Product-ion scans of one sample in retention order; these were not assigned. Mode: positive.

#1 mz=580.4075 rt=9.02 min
LARGE (20-100%)	227.1982 282.2761 255.2289 98.9815 117.0908 284.2660 244.1642 186.1277 523.2679 147.0505 313.2039 267.1777 153.0520 391.2518 148.0810 321.3001 228.8163 499.4491 81.0717 187.0355 215.1355 211.2020 133.0827 166.0467 435.3775 561.5100 128.0674 311.2952

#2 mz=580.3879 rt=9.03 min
LARGE (20-100%)	580.3890 255.2281 227.2011
SMALL (0-20%)	98.9834 577.9147 186.1233 562.5158 175.1323 298.3118 215.1427 233.1817 228.1985 117.0896 256.2367 283.2557 226.8784 435.3619 545.3795 565.5830 297.2396 331.2240 467.1918 578.3932 244.1659 248.1566 282.2831 564.5731 247.8406

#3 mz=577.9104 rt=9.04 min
LARGE (20-100%)	117.0900 255.2350 175.1318 575.3748 227.1988 575.4188 99.0789 256.2314 244.1625 268.1717 575.3246 324.2791 411.2657 299.3113 157.1098 228.2031 282.2716 191.1803 484.6636 221.1515 287.2343 176.1289 81.0658 577.9062
SMALL (0-20%)	183.1699 306.0342 398.3887 574.8892

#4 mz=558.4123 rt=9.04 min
LARGE (20-100%)	124.0848 227.1936
SMALL (0-20%)	255.2391 555.4119 159.0709 217.1569 122.0985 283.2549 556.5247 217.1026 256.2343 126.0690 188.9058 342.7766 98.9813 353.0382 429.2577 515.3163 125.0584 139.0707 173.1329 389.0730 556.3701 233.1753 247.0867 313.2466 356.0789 556.4545

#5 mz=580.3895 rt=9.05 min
LARGE (20-100%)	580.3868
SMALL (0-20%)	227.1981 255.2298 578.4067 577.9113 117.0899 98.9846 81.0300 282.2805 211.2003 577.3964 315.2227 228.2014 310.3053 228.8180 387.2445 577.4612 187.1299 247.1519 349.2396 365.2458 432.4015 388.1914 273.1849 368.0981

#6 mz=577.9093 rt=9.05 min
LARGE (20-100%)	255.2248 575.3942 117.0879 227.2017 186.1234 577.9076 166.1253 574.4669 233.1786 98.9815 477.3033 201.8079 283.2548 545.4619 180.9111 411.0546 195.1470 205.1596 576.3780 245.1683 217.1035 199.9016 458.3124 256.2457 307.1544 102.0643 228.2074 493.3070

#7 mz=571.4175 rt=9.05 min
LARGE (20-100%)	571.4128
SMALL (0-20%)	175.1314 175.1135 255.2265 569.3085 108.0830 568.4379 233.1806 117.0843 204.9178 137.1007 387.3307 256.2327 568.5631 81.0308 166.1246 194.0681 407.3003 215.0516 569.3929 121.1008 258.2009 283.2693 215.1754 227.2012 139.1117 146.1133 177.1446

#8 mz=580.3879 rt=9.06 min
LARGE (20-100%)	580.3890
SMALL (0-20%)	227.1961 255.2283 577.9050 282.2798 98.9823 578.4064 267.1785 183.1736 324.2977 389.2574 256.2370 186.1257 563.5514 315.2227 364.2346 457.3747 503.3130 286.1386 299.3063 371.2512 109.0992 244.0859 461.3271 215.1435 308.8272 381.2900

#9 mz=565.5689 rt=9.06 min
LARGE (20-100%)	282.2783 310.3091 565.5709 311.3106 283.2773
SMALL (0-20%)	299.3091 309.3308 281.2950 563.3362 117.0921 327.3424 171.0684 175.1274 328.3391 537.5848 284.3106 310.2625 280.2677 175.1547 108.0754 149.1262 312.2971 165.0910 215.1661 218.9583 562.3534 562.4026 229.9455

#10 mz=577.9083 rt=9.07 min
LARGE (20-100%)	575.3730 227.1978 324.2856 576.3900 175.1317 282.2774 256.2375 206.1404 575.4230 255.2323 577.9082 204.1544
SMALL (0-20%)	117.0886 272.1776 195.8060 81.0301 157.1006 310.3166 142.9429 199.1619 435.3488 101.0682 144.0707 283.2813 448.3018 143.0878 477.2996 572.8157

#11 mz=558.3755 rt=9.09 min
LARGE (20-100%)	558.3759 124.0842
SMALL (0-20%)	255.2300 126.0643 125.0824 227.1986 123.0888 556.4684 198.1436 267.1717 370.8864 556.5108 363.3325 539.5350 122.0704 184.8973 497.2364 556.3997 302.2179 447.2671 80.9467 229.2112 277.2160 307.2968 455.3146 143.1348 313.2776 523.4297

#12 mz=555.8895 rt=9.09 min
LARGE (20-100%)	124.0843 255.2273 227.1986 123.0864 133.0867
SMALL (0-20%)	265.2665 177.1037 458.7882 174.9870 323.2055 173.1356 355.0608 81.0659 126.0649 90.9764 262.2521 247.2387 371.1997 539.4053 553.4385 98.9835 296.2914 455.3212 490.3402 109.0975 125.0638 212.0918 261.1688

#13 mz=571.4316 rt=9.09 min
LARGE (20-100%)	568.5701 569.4350 175.1278 89.0627 569.5655 166.0819 551.4725 137.1102 172.0316 529.2061 529.4465 85.0960 87.0288 191.9897 309.1929 452.2513 169.0984 475.3069 568.5188 195.1046 306.1620 371.1558 283.1125 568.4348 569.5104 255.1992 351.0077 115.0726

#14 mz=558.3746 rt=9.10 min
LARGE (20-100%)	558.3782 124.0842
SMALL (0-20%)	227.2050 255.2316 126.0658 98.9817 125.0854 125.0692 555.4420 75.0363 256.2422 556.3777 556.4716 126.0273 522.8864 455.4001 345.1414 413.1477 515.3262 431.3648 168.0573 279.0797 158.0996 394.1980 435.3610 131.0676 190.9171 462.7067

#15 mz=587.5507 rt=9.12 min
LARGE (20-100%)	587.5481
SMALL (0-20%)	117.0897 585.3961 175.1309 233.1710 115.0761 137.1040 98.9878 585.0609 311.2999 349.2621 167.1237 247.1560 268.9226 582.3880 325.2188 444.3299 191.1269 255.2336 288.2630 297.1592 205.1589 558.0061 154.1248 584.6230 261.2162 99.0781 155.1767

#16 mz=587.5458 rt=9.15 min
LARGE (20-100%)	587.5493
SMALL (0-20%)	117.0874 175.1318 146.1132 585.4046 108.0836 124.0902 472.8049 279.9555 204.1496 233.1802 575.9340 584.9098 291.2294 584.7256 147.1093 548.2928 165.1218 407.2842 115.0713 320.7393 77.0593 123.0886 135.0961 140.0715 176.1333 244.1659 339.1651

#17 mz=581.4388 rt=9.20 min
LARGE (20-100%)	581.4395
SMALL (0-20%)	282.2789 579.2429 579.9011 367.3463 228.1992 283.2590 578.3416 578.5574 98.9839 227.2013 135.1101 150.1270 152.1168 240.9468 136.1251 190.8979 203.1210 368.3648 578.3734 80.9450 115.0829 255.2313 578.5196 324.2878 481.3297 579.3573 296.2531

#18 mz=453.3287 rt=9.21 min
LARGE (20-100%)	453.3299 187.0341
SMALL (0-20%)	402.0023 197.1339 258.1553 451.2171 229.1227 450.4629 107.0864 235.2477 318.9884 437.2362 386.9932 330.2097 435.3668 435.2357 98.9779 281.1246 407.3489

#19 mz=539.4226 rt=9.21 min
LARGE (20-100%)	539.4224 282.2759 537.5200
SMALL (0-20%)	299.3079 300.3032 123.0838 125.0638 525.7624 518.4152 137.0574 524.4868 167.0671 537.2545 537.4189 536.5874 169.0297 433.2039 374.3070 271.1338 537.6231 479.3167 83.0851

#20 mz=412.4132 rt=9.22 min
LARGE (20-100%)	412.4170
SMALL (0-20%)	158.0800 239.1528 309.1963 372.3182 325.8284 322.3421 351.2549 242.0764 85.1007 165.0928 99.0785 310.1260 370.1144 121.0974 299.2537 394.4077 395.3852 310.3139

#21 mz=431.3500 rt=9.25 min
LARGE (20-100%)	98.9822 431.3549 167.0691
SMALL (0-20%)	165.0883 116.9945 429.3708 429.3192 207.1030 267.1698 414.3478 85.0992 127.1462 221.1101 429.2770 355.2937 151.0708 104.0451 168.0707 189.0883 179.1050 161.0621 249.1565 375.2895 81.0679 179.0796 183.2085

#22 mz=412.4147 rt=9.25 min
LARGE (20-100%)	412.4186
SMALL (0-20%)	396.3961 155.0840 151.0741 339.2628 225.1677 333.3442 351.1764 82.9439 208.9149 146.1049 408.7855 394.3898

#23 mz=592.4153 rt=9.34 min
LARGE (20-100%)	589.3918 590.4244 589.5541 589.3567 283.2627 113.0565 351.2181 589.9391 590.7385 310.3094 221.0196 123.0793 124.9362 98.9827 101.0707 589.5974 233.1649 311.2995 420.2853 589.8311 227.1985 328.2393 549.8381 159.0764 227.1841 255.0509 573.2148 589.6530

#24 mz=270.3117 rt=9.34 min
LARGE (20-100%)	270.3149
SMALL (0-20%)	124.0859 230.1462 252.0760 86.1049 243.1270 156.0076 209.1904 125.0546 228.1043 85.0996 226.2589

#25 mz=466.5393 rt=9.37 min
LARGE (20-100%)	466.5351
SMALL (0-20%)	123.1151 461.2362 162.9033 257.2155 426.3457 184.8898 287.1615 422.3416 423.3174 464.3089 133.0858

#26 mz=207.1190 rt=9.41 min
LARGE (20-100%)	124.0843 148.0841 166.0905
SMALL (0-20%)	149.0952 164.0800 165.1116 149.0677 161.0616 83.0579 136.0846 163.0555 126.0635

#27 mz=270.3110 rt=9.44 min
LARGE (20-100%)	85.0950 241.2914 226.2538 156.0099 230.1387 231.1215 148.0808 83.0853 208.9215 135.0007

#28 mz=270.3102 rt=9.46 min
LARGE (20-100%)	85.0991 191.1846 230.1335 207.9360 185.8880 242.2470

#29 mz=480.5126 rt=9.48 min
LARGE (20-100%)	480.5137
SMALL (0-20%)	256.2624 98.9828 246.1218 257.2585 311.1389 88.0737 228.2268 478.4348 436.4028 445.8613 111.1163 257.1318 326.0278 123.1107 142.9476 347.2156 465.2134 322.2145 435.3501 476.9223 478.8832 188.2001

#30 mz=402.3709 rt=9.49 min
LARGE (20-100%)	402.3766 400.3047
SMALL (0-20%)	137.1302 400.2754 99.0786 207.2131 161.1330 149.1308 318.2894 173.1006 369.3318 235.0239 247.2369 346.3092 233.0217 248.2607 81.0677 327.2574 355.2326 259.2403 400.2380

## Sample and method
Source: Homo sapiens
Acquired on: maXis
Study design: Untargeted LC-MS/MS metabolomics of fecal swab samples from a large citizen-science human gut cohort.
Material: feces
Extract: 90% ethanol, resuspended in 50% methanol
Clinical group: unhealthy (not otherwise specified)
Data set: AmericanGut3K dataset
Accession: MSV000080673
